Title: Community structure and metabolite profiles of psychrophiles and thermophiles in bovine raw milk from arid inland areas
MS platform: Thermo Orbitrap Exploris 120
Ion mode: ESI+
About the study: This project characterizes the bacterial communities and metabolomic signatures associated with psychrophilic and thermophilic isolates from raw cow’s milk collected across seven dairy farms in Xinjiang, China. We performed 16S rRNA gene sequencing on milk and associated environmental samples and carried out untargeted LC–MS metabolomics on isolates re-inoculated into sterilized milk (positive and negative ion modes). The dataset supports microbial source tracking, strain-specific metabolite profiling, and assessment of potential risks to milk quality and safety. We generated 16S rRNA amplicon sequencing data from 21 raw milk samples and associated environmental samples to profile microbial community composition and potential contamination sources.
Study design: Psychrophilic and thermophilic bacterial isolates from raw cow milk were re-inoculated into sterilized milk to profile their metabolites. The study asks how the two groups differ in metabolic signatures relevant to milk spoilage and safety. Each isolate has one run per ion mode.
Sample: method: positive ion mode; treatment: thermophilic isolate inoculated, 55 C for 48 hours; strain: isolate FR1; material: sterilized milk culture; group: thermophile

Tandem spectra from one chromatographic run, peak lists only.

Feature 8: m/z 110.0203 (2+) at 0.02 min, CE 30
strong (>30%): 77.9990 87.0042 113.9640
medium (5-30%): 87.5054 88.0044 89.5069 98.5123 131.9746
weak (<5%): 99.5125

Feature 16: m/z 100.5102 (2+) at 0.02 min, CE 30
strong (>30%): 59.0606 70.0129 79.0182
medium (5-30%): 56.9651 58.5052 60.4139 67.5101 68.3809 77.1525 88.0236 90.5262 102.0339 157.4797 160.8055 168.0580

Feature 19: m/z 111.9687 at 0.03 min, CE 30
strong (>30%): 88.0045 89.0022
medium (5-30%): 42.0340 78.9990 97.0098 98.0075
weak (<5%): 100.0121

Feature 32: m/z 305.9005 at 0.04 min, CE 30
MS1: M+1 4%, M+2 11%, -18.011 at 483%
strong (>30%): 53.6006 79.8406 83.2603 89.7023 108.2774 119.2620 173.8709 253.8833

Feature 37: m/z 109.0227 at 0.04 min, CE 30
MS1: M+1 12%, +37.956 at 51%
strong (>30%): 77.9990 87.0042
medium (5-30%): 42.0340 86.0066
weak (<5%): 77.0014

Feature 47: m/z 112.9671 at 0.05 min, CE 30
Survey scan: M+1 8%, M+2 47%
strong (>30%): 72.9374 89.0022
medium (5-30%): 42.0340 71.9406 79.9969 90.0009 90.9480 98.0075
weak (<5%): 99.0062

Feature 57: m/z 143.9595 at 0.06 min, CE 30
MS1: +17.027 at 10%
strong (>30%): 120.0239 121.9665
medium (5-30%): 62.9294 99.0443 103.9560 116.9722 117.9802 120.9653
weak (<5%): 97.0079 98.0606 102.0134 114.9663 118.9679 141.9840

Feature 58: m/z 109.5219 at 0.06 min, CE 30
strong (>30%): 77.9990 87.0042
medium (5-30%): 42.0340 86.0067

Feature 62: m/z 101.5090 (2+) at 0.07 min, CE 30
strong (>30%): 70.0128 79.0181
medium (5-30%): 56.9650 58.5048 67.5102 88.0234 90.5262
weak (<5%): 76.5154 81.5211

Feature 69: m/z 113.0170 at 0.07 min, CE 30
strong (>30%): 72.9374 89.0022
medium (5-30%): 42.0340 71.9405 79.9968 90.0009 90.9479 98.0075 99.0063
weak (<5%): 91.0008 101.0112

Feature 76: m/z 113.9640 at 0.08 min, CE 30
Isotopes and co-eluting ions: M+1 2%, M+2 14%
strong (>30%): 72.9374 113.9640
medium (5-30%): 90.0009 90.9479 91.0009 99.0063
weak (<5%): 42.0340

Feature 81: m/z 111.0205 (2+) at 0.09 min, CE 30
strong (>30%): 77.9990 87.0043 88.0045 99.5125
medium (5-30%): 78.9991 87.5057 88.5031 89.0022 89.5070 90.5072 97.0098 98.5124 100.5102 113.9640 115.9645 131.9747 133.9751 138.9806

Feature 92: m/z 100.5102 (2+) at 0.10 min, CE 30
strong (>30%): 59.0607 79.0182
medium (5-30%): 53.3667 54.2608 55.0183 56.9650 70.0130 88.0046 88.0236 90.5260 134.2567 152.1234 169.8299

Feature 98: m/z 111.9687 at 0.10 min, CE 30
strong (>30%): 88.0045 89.0022
medium (5-30%): 42.0340 78.9992 97.0098 98.0075
weak (<5%): 79.9968 100.0125

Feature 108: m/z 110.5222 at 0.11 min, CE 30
strong (>30%): 42.0340 77.9990 87.0043 88.0045
medium (5-30%): 78.9991 97.0098

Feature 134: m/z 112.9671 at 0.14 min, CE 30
strong (>30%): 89.0022
medium (5-30%): 42.0340 72.9374 79.9968 90.0009 98.0075
weak (<5%): 90.9480 99.0063 101.0113

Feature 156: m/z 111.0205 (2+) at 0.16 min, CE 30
strong (>30%): 87.0043 88.0044 99.5125
medium (5-30%): 77.9989 78.9991 87.5056 88.5030 89.0021 89.5070 90.5071 97.0098 98.5123 100.5101 113.9640 115.9644 131.9746 133.9750 138.9805
weak (<5%): 98.0074 111.0206

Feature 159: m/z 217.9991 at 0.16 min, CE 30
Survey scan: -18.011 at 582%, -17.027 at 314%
strong (>30%): 56.3030 77.8518 120.2944 133.5484 137.2497 147.8535 155.9758 176.9734

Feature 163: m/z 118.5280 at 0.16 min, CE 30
strong (>30%): 72.0810 76.9333
medium (5-30%): 59.0730 94.9438 113.9642
weak (<5%): 42.0339 77.9332

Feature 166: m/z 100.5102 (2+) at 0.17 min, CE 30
strong (>30%): 70.0129 79.0183 88.0045
medium (5-30%): 53.6818 56.9647 59.0606 74.8919 128.9314

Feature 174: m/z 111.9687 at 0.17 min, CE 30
strong (>30%): 88.0045 89.0022
medium (5-30%): 42.0340 78.9991 97.0098 98.0075
weak (<5%): 79.9968

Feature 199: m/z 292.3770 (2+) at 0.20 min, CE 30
strong (>30%): 86.6870 119.4344 196.3526 202.7063 274.6948 341.4405 499.8116

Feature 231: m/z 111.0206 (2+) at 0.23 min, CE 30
strong (>30%): 87.0043 88.0045 99.5125
medium (5-30%): 77.9990 78.9991 88.5031 89.0021 89.5071 90.5072 97.0098 98.5124 100.5102 113.9640 115.9644 131.9746 133.9751 138.9806
weak (<5%): 87.5057 98.0075 111.0205

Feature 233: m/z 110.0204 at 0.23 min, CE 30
strong (>30%): 77.9990 87.0042 88.0044
medium (5-30%): 42.0340 78.9991 97.0098

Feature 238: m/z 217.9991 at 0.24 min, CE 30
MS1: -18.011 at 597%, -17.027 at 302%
strong (>30%): 56.6607 59.4752 80.7084 115.3190 132.7552 157.9139 194.9421

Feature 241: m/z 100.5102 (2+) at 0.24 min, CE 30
strong (>30%): 59.0607 79.0180
medium (5-30%): 48.0238 58.5048 70.0130 88.0044 89.0017 97.0475 168.4065

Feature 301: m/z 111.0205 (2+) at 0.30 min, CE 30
strong (>30%): 87.0043 88.0044 99.5125
medium (5-30%): 77.9990 78.9991 87.5058 88.5031 89.0021 89.5070 90.5071 97.0098 98.5123 100.5102 113.9640 115.9644 131.9746 133.9750 138.9805
weak (<5%): 98.0074 111.0206

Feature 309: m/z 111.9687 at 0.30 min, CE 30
strong (>30%): 88.0045 89.0021
medium (5-30%): 42.0340 78.9991 97.0098 98.0075

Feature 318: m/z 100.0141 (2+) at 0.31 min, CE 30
strong (>30%): 59.0607 88.0046 89.0024
medium (5-30%): 56.4838 61.4325 68.0031 115.9638

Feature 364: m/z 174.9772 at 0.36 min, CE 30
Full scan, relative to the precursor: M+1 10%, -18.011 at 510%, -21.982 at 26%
strong (>30%): 90.1087 112.9767 133.9295 151.9399

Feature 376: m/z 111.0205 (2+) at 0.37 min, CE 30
strong (>30%): 87.0043 88.0044 99.5125
medium (5-30%): 77.9989 78.9991 87.5056 88.5030 89.0021 89.5070 90.5071 97.0098 98.5123 100.5101 113.9640 115.9644 131.9746 133.9750 138.9804
weak (<5%): 98.0075

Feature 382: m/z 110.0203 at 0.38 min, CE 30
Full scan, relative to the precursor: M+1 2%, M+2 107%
strong (>30%): 77.9989 87.0042 88.0044
medium (5-30%): 42.0340 78.9991 97.0098

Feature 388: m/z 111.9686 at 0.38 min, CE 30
strong (>30%): 88.0045 89.0021
medium (5-30%): 42.0340 78.9991 97.0098 98.0075
weak (<5%): 79.9968

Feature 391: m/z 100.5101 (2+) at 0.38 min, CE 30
strong (>30%): 59.0607 70.0128 79.0181 88.0044 88.0235 89.0020
medium (5-30%): 47.7178 55.9085 67.7387 97.0094 98.0074 145.6377

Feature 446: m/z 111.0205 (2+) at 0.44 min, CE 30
strong (>30%): 87.0043 88.0044 99.5125
medium (5-30%): 77.9990 78.9991 87.5056 88.5031 89.0021 89.5070 90.5071 97.0098 98.0075 98.5123 100.5102 113.9640 115.9644 131.9746 133.9750 138.9805

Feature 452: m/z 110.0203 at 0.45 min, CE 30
strong (>30%): 77.9990 87.0042 88.0044
medium (5-30%): 42.0340 97.0098

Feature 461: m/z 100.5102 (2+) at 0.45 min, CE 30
strong (>30%): 59.0606 79.0181 88.0044 89.0023
medium (5-30%): 50.1805 56.9650 59.0493 70.0130 76.8483 88.0233 97.0099 97.3256 100.5105 171.4816

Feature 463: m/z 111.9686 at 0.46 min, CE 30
strong (>30%): 88.0045 89.0021
medium (5-30%): 42.0340 78.9991 97.0098 98.0075
weak (<5%): 90.0008

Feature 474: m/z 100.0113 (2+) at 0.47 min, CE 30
strong (>30%): 59.0607 88.0045 89.0022 97.0099
medium (5-30%): 52.4664 54.1761 55.0544 62.0006 65.8246 72.0446 75.2378 79.0181 83.0141 83.1518 98.0076 105.5876 114.3394 115.9643

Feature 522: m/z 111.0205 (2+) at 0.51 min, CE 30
strong (>30%): 77.9990 87.0043 88.0044 99.5125
medium (5-30%): 78.9991 87.5057 88.5030 89.0021 89.5070 90.5071 97.0098 98.0075 98.5123 100.5102 113.9640 115.9644 131.9745 133.9750 138.9806

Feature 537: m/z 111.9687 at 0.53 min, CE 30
strong (>30%): 88.0045 89.0021
medium (5-30%): 42.0340 78.9991 97.0098 98.0075

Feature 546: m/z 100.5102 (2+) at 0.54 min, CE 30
strong (>30%): 59.0608 70.0129 79.0179 88.0045 88.0233 89.0022 97.0097
medium (5-30%): 55.0546 56.9651 60.0448 67.5101 98.0075 115.9643 131.3889 165.5110 187.0583

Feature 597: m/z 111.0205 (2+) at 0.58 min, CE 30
strong (>30%): 77.9989 87.0042 88.0044 99.5125
medium (5-30%): 78.9991 87.5056 88.5040 89.0021 89.5070 90.5071 97.0098 98.0075 98.5123 100.5101 113.9640 115.9644 131.9746 133.9750 138.9807

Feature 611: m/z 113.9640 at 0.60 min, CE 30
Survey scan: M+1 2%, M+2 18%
strong (>30%): 72.9374 90.9480 113.9640
medium (5-30%): 90.0009 99.0062 108.9586
weak (<5%): 91.0008

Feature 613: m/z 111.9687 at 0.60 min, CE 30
strong (>30%): 88.0045 89.0022
medium (5-30%): 42.0340 78.9991 97.0098 98.0075

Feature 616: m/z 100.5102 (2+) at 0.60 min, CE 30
strong (>30%): 59.0607 79.0182 88.0045 88.0235 89.0024
medium (5-30%): 55.0544 56.9649 58.5046 62.1367 70.0131 73.4335 79.9308 80.3175 97.0099 98.0077 112.5483 133.2157 138.2690 171.9018

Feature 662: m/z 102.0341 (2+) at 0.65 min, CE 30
strong (>30%): 70.0128 79.0181
medium (5-30%): 56.9650 58.5048 61.0075 67.5101 88.0234 90.5260
weak (<5%): 79.5200

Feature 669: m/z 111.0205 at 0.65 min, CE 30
strong (>30%): 87.0042 88.0045
medium (5-30%): 42.0340 68.9824 77.9990 78.9991 82.0140 86.9935 89.0020 97.0098 98.0075 100.0115 100.0245 105.0035
weak (<5%): 91.0060

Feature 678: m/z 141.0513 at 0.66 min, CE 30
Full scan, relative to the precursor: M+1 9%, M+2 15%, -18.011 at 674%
strong (>30%): 100.0247 113.9641 116.9725 118.9679
medium (5-30%): 56.9425 56.9650 72.9373 82.0140 97.9691 101.0256 117.9702 117.9801 118.0354 131.9747
weak (<5%): 100.9675

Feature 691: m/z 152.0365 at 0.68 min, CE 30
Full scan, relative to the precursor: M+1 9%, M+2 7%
strong (>30%): 100.0247 110.0091 128.0197 129.0208
medium (5-30%): 68.9824 82.0140 83.0147 86.9930 101.0255 102.0222 105.0036 111.0101 112.0065 118.0353 130.0169 146.0303

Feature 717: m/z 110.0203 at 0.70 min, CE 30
strong (>30%): 77.9990 87.0042 88.0044
medium (5-30%): 42.0340 97.0098 100.0246
weak (<5%): 82.0140 96.0096 105.0035

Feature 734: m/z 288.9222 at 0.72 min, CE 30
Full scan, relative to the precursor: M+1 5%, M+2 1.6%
strong (>30%): 90.9769
medium (5-30%): 220.9352

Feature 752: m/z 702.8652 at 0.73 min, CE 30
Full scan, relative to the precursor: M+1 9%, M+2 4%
strong (>30%): 226.9523
medium (5-30%): 90.9769 158.9646

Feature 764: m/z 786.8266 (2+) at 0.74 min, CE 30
strong (>30%): 226.9522 242.9265
medium (5-30%): 158.9651 174.9393 378.9005

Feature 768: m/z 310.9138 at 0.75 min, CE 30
strong (>30%): 90.9770 140.7138 187.1406 237.8316

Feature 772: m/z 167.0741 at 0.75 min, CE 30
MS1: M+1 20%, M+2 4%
strong (>30%): 105.0372 167.0742
medium (5-30%): 45.0337 61.0109 84.9599 87.0266 95.0607

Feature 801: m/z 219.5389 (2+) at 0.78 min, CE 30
strong (>30%): 85.0286 174.9693 176.9698
medium (5-30%): 57.0338 61.0286 69.0337 73.0286 81.0337 87.0445 91.0392 97.0287 109.0287 127.0393 132.9588 145.0499 167.9744 186.9695 188.9690 198.9693 216.9798 234.9904 236.9909

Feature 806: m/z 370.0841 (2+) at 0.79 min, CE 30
strong (>30%): 85.0286 277.0014 397.0439
medium (5-30%): 81.0336 91.0392 97.0287 109.0284 127.0394 145.0500 174.9692 198.9695 216.9803 234.9904 278.0037 279.0020 289.0019 295.0114 337.0229 399.0449
weak (<5%): 99.0444 186.9697 398.0463

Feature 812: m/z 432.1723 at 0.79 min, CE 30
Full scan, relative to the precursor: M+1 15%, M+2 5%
strong (>30%): 90.0552
medium (5-30%): 365.1069

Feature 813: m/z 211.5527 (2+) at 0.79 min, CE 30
strong (>30%): 73.0286 85.0286 98.9756 152.0233 158.9969 161.0288 170.9966 177.0074
medium (5-30%): 61.0287 69.0337 97.0288 110.0130 119.0183 127.0389 131.0182 137.0186 140.0236 146.0239 150.0671 189.0083 201.0074 219.0185
